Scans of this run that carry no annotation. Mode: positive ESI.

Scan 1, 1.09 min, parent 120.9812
ms2 <- data.frame(mz = c(84.9597, 88.0216, 102.9713, 120.9804),
  intensity = c(100, 7, 45, 29))

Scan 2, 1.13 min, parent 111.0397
ms2 <- data.frame(mz = c(79.0180, 87.0016, 88.0235, 96.0111, 97.0275, 99.0138, 103.9827, 106.0322),
  intensity = c(19, 7, 100, 17, 17, 24, 12, 22))

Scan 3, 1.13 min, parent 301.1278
ms2 <- data.frame(mz = c(192.9114, 205.0604, 206.0376, 221.0621, 222.9465, 230.9363, 239.9348, 252.9204, 254.8900, 255.0391, 260.9094, 264.9019, 283.1782, 301.1249),
  intensity = c(6, 6, 6, 5, 6, 6, 7, 6, 7, 7, 10, 12, 7, 100))

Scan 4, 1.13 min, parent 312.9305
ms2 <- data.frame(mz = c(215.0246, 221.9178, 240.8968, 245.8994, 258.9002, 259.8994, 260.8531, 270.8746, 276.9029, 290.8448, 293.9075, 294.9161, 296.8922, 312.9277),
  intensity = c(21, 15, 17, 15, 60, 14, 16, 14, 32, 16, 15, 47, 15, 100))

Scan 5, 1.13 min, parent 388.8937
ms2 <- data.frame(mz = c(296.8372, 296.8646, 316.8573, 318.8663, 335.8640, 342.0858, 348.3915, 350.8783, 352.8760, 354.8846, 370.4014, 371.8954, 385.3870, 388.8919),
  intensity = c(25, 31, 26, 29, 37, 29, 26, 57, 39, 100, 26, 36, 25, 95))

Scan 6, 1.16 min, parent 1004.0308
ms2 <- data.frame(mz = c(84.9157, 317.2732, 509.8904, 646.7610, 683.2545, 707.1934, 733.9069, 743.1641, 943.9907, 944.2079, 944.6213, 944.9806, 945.0277, 949.3015),
  intensity = c(9, 7, 7, 8, 6, 9, 5, 5, 100, 5, 3, 19, 13, 5))

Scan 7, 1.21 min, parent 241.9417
ms2 <- data.frame(mz = c(183.0616, 183.1020, 187.9087, 212.9625, 230.9330, 231.9321, 239.9323, 241.9390),
  intensity = c(19, 17, 33, 8, 100, 39, 32, 27))

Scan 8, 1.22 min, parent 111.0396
ms2 <- data.frame(mz = c(74.9740, 82.0182, 88.0235, 99.0098, 99.0788),
  intensity = c(47, 100, 70, 45, 12))

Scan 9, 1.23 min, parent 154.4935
ms2 <- data.frame(mz = c(106.9625, 132.0439, 134.0083, 136.9546, 142.9845),
  intensity = c(65, 100, 12, 52, 71))

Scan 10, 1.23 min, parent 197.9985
ms2 <- data.frame(mz = c(88.9522, 136.9465, 156.9753, 170.9690, 174.9672, 174.9881, 176.9786, 178.9759),
  intensity = c(27, 67, 78, 30, 51, 100, 35, 41))

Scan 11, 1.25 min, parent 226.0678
ms2 <- data.frame(mz = c(149.1073, 156.9775, 167.0639, 174.9309, 183.9521, 184.9689, 185.9671, 191.9359, 209.9812, 211.1472, 226.0683),
  intensity = c(6, 13, 15, 15, 15, 14, 14, 15, 9, 15, 100))

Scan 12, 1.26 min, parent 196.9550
ms2 <- data.frame(mz = c(102.9702, 136.0784, 137.0379, 173.9706, 174.9729, 175.9545, 177.9782, 178.9813, 184.9582, 191.0456),
  intensity = c(31, 25, 46, 34, 100, 43, 27, 23, 32, 21))

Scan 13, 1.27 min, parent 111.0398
ms2 <- data.frame(mz = c(88.0221, 97.0334, 98.0261, 99.9999, 111.0370),
  intensity = c(100, 72, 20, 16, 59))

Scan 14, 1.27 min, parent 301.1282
ms2 <- data.frame(mz = c(89.0577, 206.8746, 218.8915, 230.9285, 236.8751, 242.9146, 244.9078, 266.9099, 269.9228, 280.9229, 288.9690, 290.9004, 294.9514, 301.1250),
  intensity = c(6, 7, 6, 8, 6, 7, 9, 6, 8, 6, 7, 11, 7, 100))

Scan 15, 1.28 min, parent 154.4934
ms2 <- data.frame(mz = c(77.0342, 110.0735, 124.9695, 125.0727, 132.0422, 133.9799, 142.9837, 144.0052),
  intensity = c(21, 29, 61, 75, 22, 100, 81, 50))

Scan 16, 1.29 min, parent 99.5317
ms2 <- data.frame(mz = c(79.0176, 82.0151, 87.0046, 88.0225, 90.9449, 91.0269, 97.0090, 97.0286),
  intensity = c(75, 37, 53, 100, 28, 46, 51, 83))

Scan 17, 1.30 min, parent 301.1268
ms2 <- data.frame(mz = c(102.0896, 194.9064, 196.9044, 202.9539, 206.0370, 216.9481, 224.8942, 259.9041, 264.8994, 266.9426, 275.9049, 283.0334, 297.9385, 301.1258),
  intensity = c(10, 11, 11, 10, 9, 9, 12, 12, 10, 10, 11, 10, 9, 100))

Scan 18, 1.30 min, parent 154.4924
ms2 <- data.frame(mz = c(99.0027, 110.0300, 113.9618, 118.9382, 133.9757, 135.9528, 137.0561, 141.0460),
  intensity = c(62, 90, 42, 26, 63, 78, 33, 100))

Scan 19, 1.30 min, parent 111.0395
ms2 <- data.frame(mz = c(79.0189, 89.0270, 91.0249, 96.0109),
  intensity = c(100, 73, 51, 52))

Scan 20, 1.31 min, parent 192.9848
ms2 <- data.frame(mz = c(88.0489, 157.0184, 163.1188, 166.9844, 174.9751, 175.9709, 176.9837, 183.0307, 186.0101, 188.9738),
  intensity = c(9, 10, 2, 7, 100, 6, 28, 20, 9, 14))

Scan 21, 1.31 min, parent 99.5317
ms2 <- data.frame(mz = c(79.0157, 80.9891, 88.0251, 96.0079, 97.0246),
  intensity = c(20, 24, 100, 16, 31))

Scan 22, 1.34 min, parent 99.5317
ms2 <- data.frame(mz = c(79.0137, 88.0221, 97.0288),
  intensity = c(13, 90, 100))

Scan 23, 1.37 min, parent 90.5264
ms2 <- data.frame(mz = c(79.0781, 79.1479, 88.0247),
  intensity = c(53, 46, 100))

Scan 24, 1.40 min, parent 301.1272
ms2 <- data.frame(mz = c(140.0523, 154.0470, 207.0647, 212.9285, 224.0457, 248.9393, 253.9178, 264.8993, 266.9432, 278.9278, 282.9133, 289.0565, 290.9372, 301.1273),
  intensity = c(8, 9, 7, 7, 10, 11, 8, 16, 7, 10, 7, 8, 8, 100))

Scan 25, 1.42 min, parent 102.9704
ms2 <- data.frame(mz = c(84.9598, 85.9650, 97.0286, 102.9708),
  intensity = c(100, 19, 21, 60))

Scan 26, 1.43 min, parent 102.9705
ms2 <- data.frame(mz = c(84.9579, 86.0119, 88.0237, 88.0823, 97.0287, 102.9708),
  intensity = c(100, 32, 63, 17, 28, 74))

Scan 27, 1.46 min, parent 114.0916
ms2 <- data.frame(mz = c(113.9620, 114.0929),
  intensity = c(4, 100))

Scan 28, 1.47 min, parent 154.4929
ms2 <- data.frame(mz = c(106.9955, 113.9610, 115.9702, 121.1254, 128.0343, 131.9821, 141.0462, 142.9902),
  intensity = c(58, 12, 52, 10, 67, 50, 75, 100))

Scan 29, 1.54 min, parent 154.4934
ms2 <- data.frame(mz = c(94.0740, 115.9702, 117.9349, 124.9720, 132.0462, 133.9791),
  intensity = c(49, 100, 32, 33, 30, 69))

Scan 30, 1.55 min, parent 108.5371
ms2 <- data.frame(mz = c(87.0804, 89.9628, 90.5217, 97.5284, 98.5130, 99.5288, 100.0287, 100.5315),
  intensity = c(5, 34, 5, 24, 100, 26, 46, 29))

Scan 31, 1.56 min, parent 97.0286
ms2 <- data.frame(mz = c(78.9967),
  intensity = c(100))

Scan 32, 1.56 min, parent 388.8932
ms2 <- data.frame(mz = c(232.9219, 284.8926, 298.8518, 299.0774, 314.8577, 323.2249, 339.4079, 343.2146, 350.8750, 352.8726, 368.8830, 370.8790, 386.8981, 388.8965),
  intensity = c(31, 25, 23, 22, 24, 22, 26, 26, 22, 45, 46, 52, 30, 100))

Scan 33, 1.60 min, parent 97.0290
ms2 <- data.frame(mz = c(76.9919),
  intensity = c(100))

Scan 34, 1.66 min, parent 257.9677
ms2 <- data.frame(mz = c(193.0278, 194.9071, 198.8859, 198.9271, 203.0077, 223.9483, 230.9298, 232.9125, 234.9531, 238.9464, 239.1205, 239.1496, 239.1996, 240.1510),
  intensity = c(25, 39, 39, 30, 23, 27, 38, 34, 98, 19, 25, 100, 33, 30))

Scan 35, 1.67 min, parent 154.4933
ms2 <- data.frame(mz = c(88.9310, 101.9496, 114.9777, 118.9446, 124.9726, 131.9681, 143.9856),
  intensity = c(84, 76, 84, 64, 95, 15, 100))

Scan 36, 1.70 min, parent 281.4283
ms2 <- data.frame(mz = c(198.9329, 202.8943, 209.8767, 231.9243, 232.9338, 233.9368, 242.9396, 248.9430, 251.9007, 260.9287, 261.9187, 263.1136, 265.0805, 269.9148),
  intensity = c(50, 55, 43, 86, 53, 80, 59, 100, 80, 54, 63, 49, 45, 45))

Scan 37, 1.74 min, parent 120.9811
ms2 <- data.frame(mz = c(84.9596, 102.9717, 120.9814),
  intensity = c(100, 44, 28))

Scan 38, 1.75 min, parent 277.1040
ms2 <- data.frame(mz = c(194.9129, 212.9247, 234.9549, 237.0618, 251.9040, 252.9652, 254.9587, 256.9571, 257.9720, 259.9619, 266.9518, 269.9149, 270.9290, 277.1041),
  intensity = c(35, 26, 48, 30, 25, 35, 24, 22, 32, 23, 29, 27, 24, 100))

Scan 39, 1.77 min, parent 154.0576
ms2 <- data.frame(mz = c(113.9605, 115.9687, 123.0061, 124.9981, 125.0237, 127.9832, 132.0367, 133.9774, 142.9855, 154.0616),
  intensity = c(18, 31, 22, 19, 23, 6, 31, 23, 29, 100))

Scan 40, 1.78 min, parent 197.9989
ms2 <- data.frame(mz = c(153.9660, 155.9751, 162.9713, 171.0300, 171.1010, 174.9782, 176.8675, 176.9917, 178.9801, 178.9968, 184.9632, 197.9994),
  intensity = c(20, 8, 19, 14, 18, 23, 11, 15, 34, 18, 21, 100))

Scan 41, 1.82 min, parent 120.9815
ms2 <- data.frame(mz = c(84.9595, 102.9695, 120.9824),
  intensity = c(100, 35, 26))

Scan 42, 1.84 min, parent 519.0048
ms2 <- data.frame(mz = c(268.0861, 321.9210, 340.9181, 356.8119, 401.8211, 429.3809, 443.7737, 469.1187, 480.1821, 490.4464, 498.4916, 498.6719, 507.5036, 510.4938),
  intensity = c(20, 23, 22, 19, 22, 19, 21, 28, 25, 25, 94, 30, 100, 19))

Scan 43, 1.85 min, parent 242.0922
ms2 <- data.frame(mz = c(123.1145, 162.0717, 167.9293, 170.1673, 170.8557, 185.9081, 193.9462, 196.0694, 201.9409, 204.9333, 212.9043, 223.9883, 231.9297, 237.0336),
  intensity = c(75, 52, 78, 46, 25, 100, 65, 65, 74, 78, 61, 54, 71, 57))

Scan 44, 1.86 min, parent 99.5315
ms2 <- data.frame(mz = c(79.0170, 80.9916, 88.0230, 90.0240, 96.0094),
  intensity = c(100, 50, 53, 37, 61))

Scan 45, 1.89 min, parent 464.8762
ms2 <- data.frame(mz = c(281.8890, 292.8958, 314.8570, 350.8798, 356.8048, 368.8847, 392.8338, 410.8508, 411.8400, 428.8576, 429.8560, 446.8595, 447.8645, 464.8723),
  intensity = c(21, 20, 30, 22, 33, 87, 35, 27, 21, 28, 27, 100, 21, 87))

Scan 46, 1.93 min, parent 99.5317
ms2 <- data.frame(mz = c(79.0181, 87.0036, 88.0239, 91.0253, 97.0290),
  intensity = c(17, 11, 100, 19, 70))

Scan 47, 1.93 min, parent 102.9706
ms2 <- data.frame(mz = c(84.9593, 102.9712),
  intensity = c(100, 15))

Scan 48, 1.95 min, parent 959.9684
ms2 <- data.frame(mz = c(234.9442, 474.9449, 601.9116, 677.9821, 816.2222, 817.6733, 824.1263, 852.1123, 868.6755, 890.4831, 941.0077, 947.0974, 957.9942, 959.9653),
  intensity = c(3, 4, 3, 4, 4, 5, 7, 3, 5, 3, 3, 2, 8, 100))

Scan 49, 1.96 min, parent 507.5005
ms2 <- data.frame(mz = c(256.8763, 340.9080, 401.8492, 404.4890, 410.8236, 425.8373, 443.4528, 451.4814, 465.1775, 474.7918, 486.8071, 498.4955, 498.6097, 507.5013),
  intensity = c(19, 23, 19, 18, 28, 17, 19, 20, 16, 24, 18, 20, 19, 100))

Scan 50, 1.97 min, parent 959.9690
ms2 <- data.frame(mz = c(373.8912, 451.9854, 543.9617, 633.2338, 704.2085, 722.3985, 736.6967, 744.5031, 766.1246, 779.1536, 802.6449, 825.9621, 895.0868, 959.9693),
  intensity = c(3, 3, 3, 3, 3, 5, 3, 5, 3, 4, 4, 2, 3, 100))

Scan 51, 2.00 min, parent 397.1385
ms2 <- data.frame(mz = c(175.0283, 189.0434, 196.9121, 219.0547, 237.0673, 263.0829, 307.1071, 335.8229, 351.1332, 352.1373, 353.1351, 379.8710, 387.8731, 392.1411),
  intensity = c(4, 4, 4, 7, 7, 12, 17, 5, 100, 23, 4, 4, 7, 6))

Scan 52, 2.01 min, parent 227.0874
ms2 <- data.frame(mz = c(115.0397, 139.9151, 153.0465, 154.0755, 154.9191, 170.9496, 173.9344, 187.0423, 206.0420, 207.0489, 209.9534, 212.9473, 227.0861),
  intensity = c(11, 5, 23, 16, 28, 19, 17, 13, 19, 6, 15, 5, 100))

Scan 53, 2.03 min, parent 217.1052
ms2 <- data.frame(mz = c(84.9613, 120.9784, 139.0046, 157.0512, 161.0597, 169.0276, 170.9637, 173.9391, 174.9936, 175.0236, 182.1183, 200.0048, 204.9850, 217.1065),
  intensity = c(5, 6, 5, 4, 7, 7, 8, 10, 9, 8, 6, 5, 5, 100))

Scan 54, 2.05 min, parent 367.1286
ms2 <- data.frame(mz = c(189.0469, 207.0547, 233.0704, 251.0814, 277.0954, 278.0999, 295.1068, 321.1215, 321.1745, 321.2458, 322.1264, 323.1246),
  intensity = c(3, 4, 19, 9, 15, 2, 2, 100, 3, 2, 19, 5))

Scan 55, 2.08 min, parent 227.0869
ms2 <- data.frame(mz = c(107.0523, 113.0601, 151.0525, 171.0510, 175.0585, 192.0399, 197.0084, 197.0713, 202.9815, 204.9441, 207.0532, 209.9754, 210.0069, 211.0725),
  intensity = c(48, 52, 56, 49, 80, 48, 51, 55, 60, 49, 100, 83, 49, 75))

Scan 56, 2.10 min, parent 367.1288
ms2 <- data.frame(mz = c(189.0424, 207.0545, 233.0699, 251.0816, 277.0960, 321.1224, 322.1267, 367.1300),
  intensity = c(6, 2, 10, 7, 18, 100, 11, 3))

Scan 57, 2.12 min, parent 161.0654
ms2 <- data.frame(mz = c(101.0150, 104.0317, 113.9635, 117.0362, 118.9991, 120.9908, 125.9841, 126.0440, 139.0526, 140.0502, 143.9968, 145.0191, 148.0611, 161.0649),
  intensity = c(1, 2, 1, 3, 1, 1, 1, 6, 20, 1, 2, 2, 3, 100))

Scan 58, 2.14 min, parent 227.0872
ms2 <- data.frame(mz = c(131.0378, 144.0090, 145.0127, 147.0483, 172.9673, 178.9173, 181.0444, 181.0651, 184.9676, 186.9760, 189.1873, 211.0773, 211.9889, 227.0890),
  intensity = c(18, 11, 10, 11, 12, 9, 10, 10, 9, 12, 11, 20, 8, 100))

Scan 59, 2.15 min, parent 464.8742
ms2 <- data.frame(mz = c(314.8540, 332.8625, 350.8799, 356.8081, 358.8386, 368.8836, 392.8298, 393.8304, 407.3572, 428.8520, 430.8773, 446.8588, 447.8547, 464.8778),
  intensity = c(36, 36, 15, 16, 14, 40, 34, 27, 15, 83, 15, 74, 20, 100))

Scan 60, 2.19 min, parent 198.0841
ms2 <- data.frame(mz = c(84.0438, 145.0515, 154.0588, 163.1398, 167.0663, 175.0365, 176.0676, 177.0002, 177.0704, 178.9572, 178.9765, 180.9428, 193.0065, 198.0826),
  intensity = c(3, 6, 6, 3, 4, 3, 16, 3, 3, 3, 3, 5, 3, 100))

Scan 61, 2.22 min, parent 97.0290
ms2 <- data.frame(mz = c(78.9963),
  intensity = c(100))

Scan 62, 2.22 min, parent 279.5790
ms2 <- data.frame(mz = c(167.9313, 185.0820, 186.0828, 202.9591, 214.0551, 239.9400, 242.9186, 249.0977, 260.0602, 260.9150, 261.9106, 263.9036, 268.0702, 277.0735),
  intensity = c(21, 52, 31, 24, 21, 22, 23, 33, 28, 28, 21, 21, 100, 38))

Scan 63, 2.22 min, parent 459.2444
ms2 <- data.frame(mz = c(123.0444, 149.0856, 153.0544, 171.0668, 172.0680, 215.0929, 217.1053, 229.1071, 259.1190, 260.1126, 303.1436, 427.2139, 449.3757, 450.3409),
  intensity = c(14, 17, 20, 17, 16, 56, 26, 21, 100, 19, 28, 42, 15, 14))

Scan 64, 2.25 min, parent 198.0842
ms2 <- data.frame(mz = c(98.9762, 111.0802, 145.0570, 148.0612, 152.0584, 154.0536, 156.9762, 167.0621, 174.9834, 176.0696, 176.9861, 185.9655, 193.0391, 198.0851),
  intensity = c(5, 6, 8, 6, 4, 6, 5, 23, 23, 9, 11, 10, 10, 100))

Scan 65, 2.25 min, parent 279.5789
ms2 <- data.frame(mz = c(97.0256, 155.0364, 170.0554, 185.0829, 221.9287, 225.8871, 239.9355, 241.0562, 251.8858, 259.0684, 260.9228, 268.0697, 269.9169, 277.0768),
  intensity = c(21, 15, 18, 30, 16, 17, 21, 17, 17, 56, 19, 100, 23, 16))

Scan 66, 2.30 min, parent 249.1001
ms2 <- data.frame(mz = c(145.0224, 154.0556, 163.0306, 193.8942, 193.9396, 207.0496, 214.9218, 230.9329, 232.9260, 235.0489, 235.0788, 239.9369, 245.0739, 249.0982),
  intensity = c(8, 11, 8, 8, 8, 8, 11, 13, 14, 9, 8, 8, 9, 100))

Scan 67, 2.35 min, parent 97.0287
ms2 <- data.frame(mz = c(88.0209),
  intensity = c(100))

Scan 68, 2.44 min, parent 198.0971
ms2 <- data.frame(mz = c(89.0605, 132.9920, 147.0465, 156.9491, 173.0631, 174.9758, 175.0902, 178.9719, 181.0103, 189.9700, 191.0765, 193.0709, 194.9114, 198.1007),
  intensity = c(100, 54, 45, 80, 42, 49, 65, 48, 56, 30, 50, 51, 21, 92))

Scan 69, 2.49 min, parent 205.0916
ms2 <- data.frame(mz = c(124.9945, 125.0089, 154.9531, 183.0754, 184.9634, 188.9588, 188.9788, 205.0920),
  intensity = c(14, 24, 19, 17, 21, 19, 13, 100))

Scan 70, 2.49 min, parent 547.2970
ms2 <- data.frame(mz = c(133.0872, 153.0535, 171.0663, 177.1138, 197.0819, 215.0943, 241.1073, 259.1176, 303.1436, 304.1472, 347.1708, 348.1769, 391.1976, 515.2745),
  intensity = c(19, 33, 16, 15, 13, 26, 27, 57, 82, 15, 100, 21, 41, 31))

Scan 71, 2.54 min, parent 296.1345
ms2 <- data.frame(mz = c(89.0592, 167.1649, 189.0579, 195.0562, 210.0506, 221.8642, 221.9080, 225.0866, 248.9393, 258.9270, 272.1048, 293.9152, 294.1302, 296.1322),
  intensity = c(18, 19, 21, 18, 18, 16, 21, 23, 24, 21, 23, 19, 35, 100))

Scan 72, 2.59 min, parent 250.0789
ms2 <- data.frame(mz = c(115.0393, 158.0270, 191.1011, 193.0685, 202.0716, 212.9216, 214.9230, 222.9405, 230.9262, 232.9233, 234.9595, 237.0273, 247.0638, 250.0788),
  intensity = c(45, 48, 55, 77, 45, 86, 44, 61, 47, 54, 51, 62, 51, 100))

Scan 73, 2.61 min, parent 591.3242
ms2 <- data.frame(mz = c(153.0567, 197.0805, 215.0922, 241.1069, 259.1171, 285.1356, 303.1444, 347.1697, 348.1725, 391.1964, 392.2010, 435.2214, 436.2241, 559.2969),
  intensity = c(17, 15, 13, 22, 34, 18, 59, 92, 17, 100, 21, 61, 13, 24))

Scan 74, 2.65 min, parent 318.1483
ms2 <- data.frame(mz = c(153.0550, 162.0565, 163.9658, 169.0430, 205.9207, 232.9328, 242.0815, 251.9079, 263.1150, 272.8795, 287.9340, 289.1195, 316.1410, 318.1450),
  intensity = c(10, 7, 6, 5, 6, 15, 8, 8, 6, 7, 7, 7, 11, 100))

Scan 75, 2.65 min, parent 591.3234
ms2 <- data.frame(mz = c(109.0309, 177.1110, 196.1333, 239.1489, 241.1089, 259.1162, 292.9124, 303.1471, 304.1487, 347.1686, 391.2004, 392.2042, 435.2187, 461.6684),
  intensity = c(94, 48, 54, 69, 100, 47, 51, 52, 59, 42, 67, 64, 65, 43))

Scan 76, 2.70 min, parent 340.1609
ms2 <- data.frame(mz = c(175.1209, 177.0102, 207.0559, 211.0762, 219.0789, 249.1122, 310.9088, 316.1389, 320.1050, 320.9186, 329.1125, 338.1550, 338.6534, 340.1594),
  intensity = c(2, 2, 2, 2, 6, 2, 2, 2, 7, 2, 3, 23, 9, 100))

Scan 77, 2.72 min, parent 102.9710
ms2 <- data.frame(mz = c(84.9592),
  intensity = c(100))

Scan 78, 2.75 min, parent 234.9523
ms2 <- data.frame(mz = c(180.9185, 185.9601, 191.9462, 197.0534, 198.9352, 199.9318, 212.9373, 216.9392, 217.1851, 234.9534),
  intensity = c(7, 15, 15, 10, 26, 10, 11, 37, 2, 100))

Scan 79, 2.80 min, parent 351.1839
ms2 <- data.frame(mz = c(109.0268, 129.0526, 173.0793, 217.1029, 219.0800, 229.1138, 259.1174, 261.1344, 268.8448, 273.1449, 298.8894, 305.1560, 306.1560, 349.1836),
  intensity = c(52, 42, 100, 34, 81, 37, 37, 44, 33, 33, 32, 45, 36, 51))

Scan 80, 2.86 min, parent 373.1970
ms2 <- data.frame(mz = c(89.0579, 109.0292, 129.0528, 153.0566, 173.0784, 195.1207, 217.1025, 261.1320, 262.1366, 265.0634, 305.1536, 336.8829, 347.1709, 349.1852),
  intensity = c(38, 73, 35, 48, 74, 32, 70, 100, 31, 31, 75, 31, 36, 56))

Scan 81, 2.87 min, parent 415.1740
ms2 <- data.frame(mz = c(189.0444, 207.0475, 233.0707, 251.0839, 314.8577, 357.8673, 368.8862, 384.1934, 392.1689, 392.6704, 393.1789, 394.1702, 396.8858, 398.8572),
  intensity = c(11, 9, 16, 9, 8, 9, 7, 10, 100, 42, 25, 10, 7, 6))

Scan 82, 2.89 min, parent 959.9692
ms2 <- data.frame(mz = c(249.1085, 336.9238, 517.7663, 575.9017, 602.3546, 608.7505, 660.0828, 793.2935, 797.2368, 812.9644, 825.1319, 853.1406, 957.1607, 959.9694),
  intensity = c(9, 11, 11, 13, 11, 14, 10, 12, 11, 9, 8, 8, 9, 100))

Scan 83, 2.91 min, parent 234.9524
ms2 <- data.frame(mz = c(180.9175, 181.0384, 193.9444, 198.9299, 199.1033, 207.0540, 208.9224, 216.0521, 216.9399, 217.9365, 218.9401, 222.1079, 232.0928, 234.9512),
  intensity = c(7, 7, 13, 24, 10, 5, 5, 7, 23, 9, 7, 9, 7, 100))

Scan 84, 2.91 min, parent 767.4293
ms2 <- data.frame(mz = c(109.0284, 133.0867, 241.1082, 259.1158, 303.1432, 329.1562, 347.1681, 391.1940, 435.2192, 479.2472, 523.2740, 567.2980, 735.3856, 736.3994),
  intensity = c(15, 17, 34, 16, 22, 15, 33, 21, 68, 100, 31, 21, 17, 14))

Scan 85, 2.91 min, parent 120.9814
ms2 <- data.frame(mz = c(84.9600, 98.9861, 102.9693, 120.9825),
  intensity = c(100, 4, 28, 28))

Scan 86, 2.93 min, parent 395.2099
ms2 <- data.frame(mz = c(89.0606, 109.0293, 129.0539, 133.0819, 151.0971, 153.0526, 173.0782, 177.1122, 217.1038, 241.1060, 261.1333, 305.1570, 349.1832, 393.2044),
  intensity = c(30, 31, 24, 26, 25, 38, 37, 24, 100, 30, 96, 61, 55, 31))

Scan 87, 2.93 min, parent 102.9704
ms2 <- data.frame(mz = c(84.9603, 102.9727),
  intensity = c(100, 48))

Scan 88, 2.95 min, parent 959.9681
ms2 <- data.frame(mz = c(299.0812, 347.9956, 372.3796, 401.0803, 560.5661, 695.2568, 723.8581, 801.2084, 816.6898, 833.4478, 842.1761, 873.6490, 950.1837, 959.9633),
  intensity = c(6, 5, 5, 6, 10, 7, 10, 5, 10, 6, 5, 5, 6, 100))

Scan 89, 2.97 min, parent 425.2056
ms2 <- data.frame(mz = c(89.0607, 173.0779, 189.0413, 207.0522, 217.1037, 233.0696, 251.0788, 261.1321, 277.0956, 305.1581, 347.1671, 349.1823, 409.1892, 425.2053),
  intensity = c(4, 6, 6, 4, 6, 4, 3, 5, 5, 3, 3, 4, 4, 100))

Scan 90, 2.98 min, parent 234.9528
ms2 <- data.frame(mz = c(133.0391, 145.0245, 166.9336, 173.9315, 180.9062, 181.9207, 182.9320, 189.0121, 198.0396, 198.9240, 200.9547, 204.1021, 216.9443, 234.9498),
  intensity = c(10, 12, 12, 2, 5, 6, 20, 8, 6, 14, 11, 10, 22, 100))

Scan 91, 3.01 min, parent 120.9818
ms2 <- data.frame(mz = c(79.0186, 84.9610, 85.9605, 88.0240, 97.0102, 97.0275, 100.0295, 102.9697, 104.0081, 120.9799),
  intensity = c(7, 100, 4, 19, 4, 8, 2, 52, 17, 52))

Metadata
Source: Homo sapiens
Mass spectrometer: maXis
Extract: ethanol-water 1:1
Clinical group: healthy
Material: facial skin swab
Method: C18 reverse phase, ESI positive, maXis
Title: Shiseido skin samples
Keywords: skin, beauty products
Accession: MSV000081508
